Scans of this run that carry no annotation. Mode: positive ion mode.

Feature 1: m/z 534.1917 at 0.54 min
mz,intensity
369.1127,100
240.0549,79
222.0443,50
213.1235,38
387.1244,34
370.1139,23
204.0322,18
312.1913,17
166.0885,12
311.1267,10
197.1296,10
391.0995,9
241.0568,9
196.0649,8
178.0526,8
120.0808,8
169.1349,7
165.0558,5
351.0992,5
388.1205,5
136.0747,5
412.1281,4
182.0801,4
386.1628,3
313.2007,3
334.1839,3
126.0567,3
188.0656,3
392.1084,3
194.0499,3
121.0810,3
176.0409,3
223.0514,3
248.0958,3
196.0400,3
210.0482,3

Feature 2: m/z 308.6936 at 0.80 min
mz,intensity
213.1232,100
116.0700,23
70.0661,20
169.1336,8
197.1303,5
72.0817,5
98.0562,3

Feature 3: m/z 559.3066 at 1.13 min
mz,intensity
317.1018,100
230.1134,34
343.1626,32
325.1892,29
444.2452,27
214.1187,25
197.1259,23
335.1141,22
215.1380,18
299.0941,18
212.1012,17
331.1613,16
343.1927,14
116.0707,14
185.0971,13
202.1189,12
199.1074,11
326.1876,11
101.0705,11
187.1497,11
184.1104,11
541.2980,11
426.2327,10
318.0970,10
428.2138,10
345.1791,9
310.1425,9
327.1700,9
244.0908,9
428.1353,8
86.0930,8
430.1908,8
214.1552,7
204.0172,7
445.2446,7
217.1161,6

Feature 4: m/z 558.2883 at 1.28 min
mz,intensity
244.1283,100
147.0762,24
245.1282,15
184.0714,15
202.0841,10
174.0854,9
297.1494,9
226.1194,8
315.1671,8
86.0960,7
298.1469,5

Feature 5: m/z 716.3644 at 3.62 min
mz,intensity
475.2224,100
227.1029,62
326.1710,45
476.2254,25
242.1501,19
199.1086,16
249.1278,11
327.1744,9
228.1048,9
131.1181,8
567.3148,6
716.3647,6
477.2241,5
86.0970,5
150.0589,4
229.1173,4
201.1232,4
298.1756,4
225.1233,3
378.1707,3
468.2444,3
409.2082,3
243.1530,3
250.1316,2
457.2158,2
208.0974,2
338.1378,2

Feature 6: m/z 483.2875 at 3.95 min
mz,intensity
215.1390,100
183.1485,39
211.1438,37
308.1975,18
391.2342,15
409.2443,14
70.0653,13
216.1417,12
312.1935,9
426.2690,9
294.1794,8
126.0543,8
421.2794,7
195.1138,7
230.1105,6
86.0952,5
212.1443,5
212.1018,5
167.1158,5
316.1859,5
101.0715,5
440.2509,5
184.1509,5
392.2386,4
309.1972,4
98.0583,4
410.2468,4
268.1639,4
84.0443,4
313.1478,4
365.2214,4
169.1314,4
286.1390,3
345.7043,3
311.2091,3
126.0935,3

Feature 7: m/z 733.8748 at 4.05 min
mz,intensity
244.1293,100
261.1240,24
147.0752,20
245.1296,19
733.8746,18
120.0819,13
233.1298,12
555.7740,12
136.0752,10
502.2675,9
413.2417,9
408.2009,8
217.1350,8
616.3208,6
556.2808,5
512.2570,5
227.1036,5
183.1500,4
652.3425,4
252.1117,4
110.0738,4
155.0809,4
234.1360,4
589.3109,4
512.7577,3

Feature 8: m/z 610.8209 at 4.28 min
mz,intensity
263.1392,100
217.1330,68
226.1554,42
120.0811,37
245.1275,23
389.2131,19
219.1469,18
326.1758,16
70.0659,15
209.0932,13
264.1443,12
489.2319,10
246.1315,10
136.0748,10
320.1618,9
227.1028,9
197.1264,8
227.1600,8
169.1348,8
361.2272,8
218.1358,7
390.2188,7
129.1029,7
166.0849,7
360.1937,7
371.2052,6
417.2079,6
254.1482,6
327.1761,6
605.3389,5
261.1210,5
588.2985,5
585.3422,5
470.2754,5
199.1062,4
570.2887,4

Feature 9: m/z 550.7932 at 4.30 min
mz,intensity
230.1139,100
337.2237,40
136.0763,26
183.1489,25
155.0822,21
365.2184,21
235.1443,20
217.1338,18
245.1294,18
213.0886,16
231.1179,13
252.1354,12
70.0657,11
399.2024,10
338.2264,9
263.1363,7
366.2192,6
240.1714,6
229.1552,6
133.0616,5
236.1451,5
326.2072,5
137.0788,5
218.1366,4
120.0800,4
214.0894,4
342.1866,4
302.1479,4
360.1933,3
211.1459,3
156.0832,3
253.1427,3
512.2926,3
268.1584,2
408.1891,2
484.2978,2

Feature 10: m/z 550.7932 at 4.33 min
mz,intensity
230.1138,100
337.2237,43
136.0750,37
155.0812,27
365.2187,25
235.1440,23
183.1504,23
217.1333,20
213.0857,17
252.1355,15
245.1288,15
70.0658,14
231.1175,13
263.1377,11
399.2038,10
133.0604,10
338.2256,9
240.1721,7
366.2204,6
137.0779,4
484.2965,4
302.1490,4
360.1891,3
400.2028,3
246.1305,3
342.1790,3
236.1440,3
120.0814,3
127.0870,3
184.1486,3
512.2838,3
224.1392,2
218.1396,2
269.1612,2
468.2640,2
156.0849,2

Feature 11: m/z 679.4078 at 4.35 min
mz,intensity
213.1233,100
245.1287,20
217.1340,16
360.1906,16
214.1266,14
116.0700,7
219.1479,7
638.3488,6
263.1378,5
431.2284,5
316.1660,5
247.1440,5
312.1918,5
120.0810,5
211.1455,5
183.1489,5
169.0961,4
308.1965,4
70.0661,3
197.1296,3
620.3420,3
409.2446,3
361.1947,3
318.1818,3
246.1323,2
537.3038,2
650.3913,2
415.2365,2
677.3718,2
218.1366,2
296.1975,2

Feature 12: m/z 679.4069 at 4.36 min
mz,intensity
213.1232,100
245.1283,13
214.1260,12
360.1925,11
217.1332,10
116.0712,9
120.0802,5
247.1441,5
638.3482,5
308.1985,4
263.1398,4
431.2299,4
211.1440,4
219.1497,4
70.0653,4
183.1501,3
409.2433,3
537.3022,3
169.0960,3
316.1627,3
650.3839,3
197.1293,3
318.1798,2
312.1906,2
215.1294,2
361.1952,2
246.1307,2

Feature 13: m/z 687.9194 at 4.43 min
mz,intensity
213.1239,100
633.8585,12
214.1261,12
211.1437,7
634.3566,7
70.0655,5
183.1496,5
308.1995,4
638.3500,4
116.0706,3
197.1293,3
312.1921,3
537.3038,2
620.3458,2
585.3369,2

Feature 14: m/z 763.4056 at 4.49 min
mz,intensity
244.1294,100
147.0764,20
245.1313,18
365.2179,13
337.2234,10
227.1034,7
263.1391,7
609.3398,6
299.1343,6
217.1331,6
235.1443,5
281.1239,4
70.0656,4
212.1024,4
412.2181,4
252.1356,3
655.3425,3
183.1493,3
136.0755,3
366.2204,3
130.0495,3
338.2266,3
576.3104,3
610.3422,3
399.2059,2
384.2214,2
656.3435,2
663.3496,2

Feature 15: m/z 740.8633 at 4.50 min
mz,intensity
263.1388,100
233.0961,29
226.1557,28
217.1340,26
213.1230,25
166.0880,16
185.0943,16
264.1440,14
245.1275,13
611.3221,13
326.1796,11
129.1046,11
261.0892,10
610.8273,10
389.2165,9
714.3795,9
588.3043,8
70.0652,7
374.1768,7
209.0921,7
633.3328,7
214.1305,7
585.3380,7
218.1384,6
686.3861,6
358.1470,6
375.1799,6
246.1348,5
120.0783,5
186.0974,5

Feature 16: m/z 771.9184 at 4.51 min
mz,intensity
244.1297,100
245.1314,19
147.0755,14
217.1336,10
337.2240,9
365.2193,8
263.1392,8
235.1440,7
136.0759,7
521.7733,6
521.2708,5
360.1921,5
609.3358,5
227.1001,5
643.3340,4
655.3383,4
299.1362,3
643.8339,3
70.0640,3
576.3092,3
212.1012,3
507.2575,3
246.1329,2
281.1227,2
183.1501,2
366.2255,2
130.0486,2

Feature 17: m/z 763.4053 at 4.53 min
mz,intensity
244.1283,100
245.1320,21
147.0764,16
365.2173,15
337.2264,13
136.0737,8
299.1385,8
609.3375,7
235.1449,7
217.1349,6
227.1055,5
263.1403,5
366.2204,5
360.1914,5
70.0655,4
212.1030,4
412.2231,4
357.2142,4
281.1246,4
656.3416,4
655.3325,4
338.2247,3
155.0811,3
130.0495,3
576.3236,3
252.1373,3
244.0739,3
581.3410,3
361.1970,3
610.3419,2
246.1328,2
399.1995,2
748.4290,2
479.2621,2
218.1383,2
758.4139,2

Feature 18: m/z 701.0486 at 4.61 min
mz,intensity
326.2069,100
229.1555,47
235.1454,21
327.2090,20
217.1345,19
136.0751,17
340.1586,15
213.1215,12
120.0799,11
226.1220,11
263.1436,9
360.1936,7
245.1304,7
570.3135,7
230.1577,7
643.8435,7
86.0970,6
337.2237,5
261.1255,5
110.0733,5
365.2204,5
644.0051,5
312.1658,5

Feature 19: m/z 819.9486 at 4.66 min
mz,intensity
244.1292,100
147.0761,16
245.1316,15
337.2238,9
365.2183,8
299.1356,6
609.3408,5
136.0760,5
213.1598,5
281.1239,4
185.1656,4
776.4324,4
227.1020,3
655.3420,3
212.1027,3
376.2247,3
366.2200,3
412.2192,3
610.3433,2
394.2088,2
246.1337,2
130.0498,2
217.1330,2

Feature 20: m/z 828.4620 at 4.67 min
mz,intensity
244.1292,100
245.1321,18
147.0772,13
365.2193,7
213.1597,7
337.2235,6
185.1645,5
655.3430,4
217.1328,4
136.0753,4
609.3377,4
643.3344,4
776.4352,4
281.1283,3
521.2725,3
376.2199,3
227.1046,3
299.1357,3
643.8265,3
725.3618,2
620.3453,2
473.2775,2
408.1912,2
656.3422,2
261.1219,2

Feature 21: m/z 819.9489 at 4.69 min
mz,intensity
244.1294,100
147.0767,14
245.1331,13
736.3961,11
365.2171,9
337.2240,8
226.1195,7
776.4319,5
736.8990,5
136.0734,5
212.1027,5
655.3408,5
355.1614,5
399.2031,5
299.1367,4
227.1050,4
281.1252,4
213.1548,4
246.1342,4
70.0655,3
408.1958,3
737.4053,3
609.3408,3
758.4233,3
130.0515,3
592.3412,3
620.3436,3
394.2047,3
412.2209,2
261.1241,2
357.1848,2

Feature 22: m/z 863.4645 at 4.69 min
mz,intensity
244.1293,100
245.1319,15
147.0770,13
300.1922,12
365.2183,10
201.1225,8
609.3396,6
251.1520,5
299.1371,5
337.2237,5
655.3442,5
314.1716,4
776.4254,4
463.2584,3
130.0498,3
281.1259,3
412.2192,3
772.4064,2
301.1980,2
227.1023,2
364.2361,2
759.4200,2
663.3422,2
202.1260,2
560.3099,2
861.1432,2
366.2198,2
707.3790,2
217.1179,2

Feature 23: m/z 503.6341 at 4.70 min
mz,intensity
136.0757,100
193.0990,25
334.1762,16
249.1612,13
86.0971,10
91.0566,9
137.0757,9
221.0950,7
416.3014,6
214.1548,6
250.1664,5
120.0781,5
102.0556,5
199.1843,5
147.1160,5
258.1085,5
119.0493,5

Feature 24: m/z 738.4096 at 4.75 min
mz,intensity
326.2073,100
229.1554,52
327.2124,20
136.0757,19
340.1631,17
213.1605,16
185.1630,16
217.1357,14
245.1296,12
226.1160,12
230.1557,7
700.3591,6
453.2480,6
261.1244,6
213.1243,5
86.0964,5
312.1675,5
328.2102,4
474.2883,4
724.8616,4
376.2193,4
441.3140,4
70.0645,4
530.7802,3
365.2159,3
137.0775,3
308.2032,3
110.0725,3
198.1307,3
425.2500,3
408.2120,3
578.2954,3
603.3185,3
183.1498,3
465.7620,3
126.0520,2

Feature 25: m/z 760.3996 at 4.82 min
mz,intensity
314.1726,100
217.1189,62
187.1077,58
183.1482,21
110.0722,17
315.1735,17
708.3268,17
70.0661,16
211.1442,16
215.1033,15
571.2702,11
494.2330,10
218.1182,9
136.0766,9
363.1781,9
296.1601,9
459.7408,8
86.0974,8
680.3392,8
564.8004,8
607.3207,8
216.1028,8
207.1245,8
235.1171,7
266.1222,7
458.1873,7
565.3092,7
742.3636,7
251.1495,7
411.2156,7
502.2866,7
142.0860,6
199.1083,6
263.1374,6
235.1418,6
188.1124,5

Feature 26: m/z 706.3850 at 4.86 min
mz,intensity
583.3232,100
175.1081,74
455.2658,44
306.1480,43
104.0528,42
171.1488,40
326.1696,40
227.1014,36
584.3288,36
631.3116,33
129.1011,26
342.1830,23
199.1091,23
118.0854,21
189.0696,20
245.1272,20
472.2922,19
405.2126,19
199.1447,19
456.2649,17
632.3154,14
203.1234,13
682.3843,13
427.2715,13
176.1117,12
486.2699,11
555.3301,11
231.1157,11
307.1500,10
585.3312,9
405.7140,9
454.7470,9
473.2931,8
457.2175,8
72.0824,8
292.1639,8

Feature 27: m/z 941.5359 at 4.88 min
mz,intensity
941.5375,100
292.1295,89
421.1719,71
136.0756,43
441.3067,30
181.0973,30
730.3764,23
730.9540,21
731.4547,20
825.9532,20
231.1700,20
422.1750,16
197.1288,16
211.1433,16
617.2937,16
826.4544,16
169.1327,14
882.9976,14
882.4940,14
275.1024,13
293.1319,12
324.2292,11
615.8687,11
258.1086,11
183.1499,11
310.2124,10
769.4110,9
264.1357,9
826.9558,9
731.3798,9
616.3730,8
787.4053,8
731.9545,8
442.3095,8
326.1699,7
559.3285,7

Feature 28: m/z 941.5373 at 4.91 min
mz,intensity
292.1293,100
941.5344,90
421.1733,74
136.0757,66
731.4543,28
441.3098,28
231.1724,26
181.0979,26
730.3774,25
197.1287,22
211.1464,20
275.1037,18
730.9536,18
615.8686,18
617.2879,18
826.4537,17
422.1737,17
258.1093,17
341.1817,16
825.9556,16
264.1334,15
882.9996,15
769.9079,13
183.1499,13
731.3773,12
169.1345,11
293.1323,11
324.2280,11
882.5050,11
787.3960,11
489.2357,11
826.9586,10
616.3771,10
795.4825,9
198.1315,9
731.9594,9

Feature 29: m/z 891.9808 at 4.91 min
mz,intensity
725.4200,100
475.2227,90
583.3242,76
227.1034,63
626.3505,51
726.4229,45
326.1716,40
707.4084,39
230.1134,37
296.1977,36
331.1631,35
395.2655,29
584.3267,28
455.2644,23
708.4117,20
199.1087,20
197.1302,18
527.2839,18
397.2454,17
476.2207,17
608.3420,16
249.1273,15
298.1761,15
809.4160,15
342.1817,14
496.3146,14
627.3564,13
367.2715,12
430.2302,12
727.4249,11
477.2208,10
555.3327,9
169.1336,9
472.2919,9
244.1308,8
427.2699,8

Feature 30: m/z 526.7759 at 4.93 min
mz,intensity
120.0803,100
219.1490,49
227.1032,48
217.1329,47
166.0863,31
245.1277,31
326.1719,22
247.1444,21
199.1061,19
169.0975,16
471.2225,15
316.1662,14
318.1809,14
141.1010,13
374.1717,13
121.0831,11
228.1033,10
491.2507,10
415.2360,9
288.1736,9
265.1561,8
246.1320,8
248.1452,7
220.1516,7
70.0672,6
296.1588,6
472.2314,6
72.0800,5
342.1796,5
319.1870,5
218.1371,4
300.1700,4
327.1722,4
473.2361,4
392.1960,4
298.1477,4

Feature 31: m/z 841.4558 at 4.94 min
mz,intensity
245.1140,100
583.3243,82
475.2234,53
227.1031,47
187.1444,39
314.1750,33
624.3718,33
584.3290,32
296.1978,30
326.1707,28
395.2665,28
342.1835,28
455.2678,26
197.1277,25
199.1097,21
217.1165,20
525.3032,19
606.3577,19
453.2461,19
653.3635,17
625.3699,17
340.1573,16
169.1319,15
101.0714,14
638.3470,14
215.1373,13
230.1143,13
508.2807,12
828.4306,12
827.4227,12
409.2045,12
86.0971,11
426.2386,11
654.3611,11
427.2595,10
476.2254,10

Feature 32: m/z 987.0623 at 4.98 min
mz,intensity
245.1131,100
583.3225,34
827.4291,26
584.3259,12
342.1803,11
246.1163,11
828.4295,10
455.2647,10
355.1610,9
751.4360,7
472.2904,6
638.3503,5
373.1707,5
341.1789,4
555.3284,4
585.3361,4
829.4352,4
314.1857,3
356.1487,3
682.3966,3
486.2695,3
427.2719,3
120.0815,3
456.2654,3
211.1443,3
409.2484,3
148.0593,2
752.4341,2
197.1286,2
343.1830,2
650.3905,2
537.3029,2
70.0654,2
473.2936,2
947.5486,2

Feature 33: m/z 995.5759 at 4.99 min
mz,intensity
245.1129,100
583.3233,37
827.4304,24
828.4359,12
584.3264,11
455.2648,11
246.1161,10
342.1804,9
751.4338,8
355.1621,8
211.1448,6
373.1748,6
638.3447,6
941.5077,6
472.2903,6
941.0074,5
314.1832,4
308.1968,4
555.3275,4
486.2626,4
456.2741,4
639.3557,3
183.1479,3
427.2699,3
829.4329,3
650.3839,3
356.1508,3
148.0599,3
942.0081,3
850.8010,3
197.1292,3
864.5051,3
585.3278,3
621.8773,3
682.3900,3
169.1326,3

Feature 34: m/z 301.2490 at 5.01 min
mz,intensity
84.0814,100
130.0854,74
147.1124,30
85.0847,14
238.2151,14
155.1443,8
95.0849,8
301.2482,7
129.1034,5
189.0488,4

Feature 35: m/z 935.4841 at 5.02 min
mz,intensity
341.1819,100
244.1292,35
342.1856,18
120.0793,11
395.2283,9
245.1312,8
821.4160,7
708.3309,7
147.0765,6
526.2682,6
296.1616,5
215.1394,4
488.2487,4
278.1483,3
110.0707,3
645.3393,3
571.2683,3
377.2184,3
933.5355,3
583.3234,3
195.1130,3
183.1472,3
673.3388,3
296.1893,3
344.1453,3
343.1856,3
187.1077,2
217.1324,2
251.1535,2
458.1866,2
211.1482,2
70.0655,2
396.2333,2
351.2021,2
908.8069,2
367.2363,2

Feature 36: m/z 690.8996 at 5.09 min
mz,intensity
136.0751,100
249.1581,69
334.1808,26
277.1555,26
86.0965,16
401.2860,14
250.1643,10
288.2054,9
371.1932,9
335.1787,9
642.4266,9
469.2443,7
245.1252,7
514.3705,7
470.2457,7
193.0964,6
137.0796,6
243.1348,6
197.1269,5
221.0871,4
258.1068,4
199.1040,4
252.1545,4
278.1561,4
253.1661,4
638.3447,4
690.8934,4
129.1047,4
455.2692,4
204.1359,4
419.2752,4
591.2972,4
643.4230,4
224.1378,4
227.1083,4
241.0790,3

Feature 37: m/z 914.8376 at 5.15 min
mz,intensity
475.2206,100
583.3251,95
653.3617,83
227.1032,72
453.2457,68
326.1724,59
340.1630,43
473.2791,37
638.3492,36
455.2656,35
584.3276,34
342.1837,27
226.1194,25
476.2256,25
199.1069,24
296.1961,24
654.3660,23
249.1265,22
809.4192,19
635.3532,18
150.0588,18
639.3545,17
197.1291,17
173.1297,17
636.3421,16
537.2988,16
425.2504,16
908.4868,16
169.1331,15
472.2884,14
341.1699,14
540.2825,14
834.4732,14
545.7984,13
522.2648,12
454.2433,12

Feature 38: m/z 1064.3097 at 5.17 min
mz,intensity
341.1826,100
244.1292,27
342.1837,23
173.1277,9
120.0800,7
245.1323,7
201.1249,7
395.2299,7
526.2682,6
147.0750,5
488.2535,5
302.1677,5
284.1594,4
343.1853,4
674.3449,3
673.3467,3
296.1601,3
527.2761,3
397.2406,3
197.1286,3
187.1451,2
195.1157,2
640.3653,2
363.1789,2
217.1337,2

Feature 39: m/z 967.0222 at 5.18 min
mz,intensity
583.3235,100
475.2222,88
227.1025,75
326.1697,48
638.3504,44
455.2641,42
136.0757,42
197.1277,35
169.1332,33
584.3257,33
199.1078,33
235.1442,30
217.1341,29
888.4672,29
476.2235,29
263.1411,27
342.1824,26
249.1252,26
887.9690,26
245.1275,24
296.1968,24
231.1705,23
537.3027,22
308.1974,21
929.0006,21
299.2083,19
809.4163,19
908.4915,19
700.3568,17
340.1608,17
409.2469,17
834.4699,16
888.9719,16
756.9014,16
555.3287,15
472.2919,15

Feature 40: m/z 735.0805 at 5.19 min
mz,intensity
583.3266,100
227.1025,60
455.2659,48
150.0581,44
342.1835,44
584.3264,42
199.1073,32
475.2232,30
638.3529,30
472.2892,27
249.1266,26
72.0818,25
555.3281,21
486.2709,21
211.1440,21
358.2128,20
245.1275,20
326.1715,20
523.8164,19
308.1979,19
427.2664,17
183.1498,17
650.3877,17
733.4247,16
217.1349,16
195.1132,16
537.3024,15
424.7504,13
292.1649,13
169.1346,13
197.1275,12
343.1871,12
415.7408,12
456.2677,12
355.1626,11
120.0807,10

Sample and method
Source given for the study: food metagenome
Acquired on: maXis
Study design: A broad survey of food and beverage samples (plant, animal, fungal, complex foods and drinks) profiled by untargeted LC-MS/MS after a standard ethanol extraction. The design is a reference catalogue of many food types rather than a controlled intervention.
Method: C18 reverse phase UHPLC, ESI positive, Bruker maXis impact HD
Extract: ethanol-water (19:1)
Material: Cheese_cow_semi_hard_or_soft
Setting: solid material, frozen
Title: GFOP - Food - Beverage - Data set 1
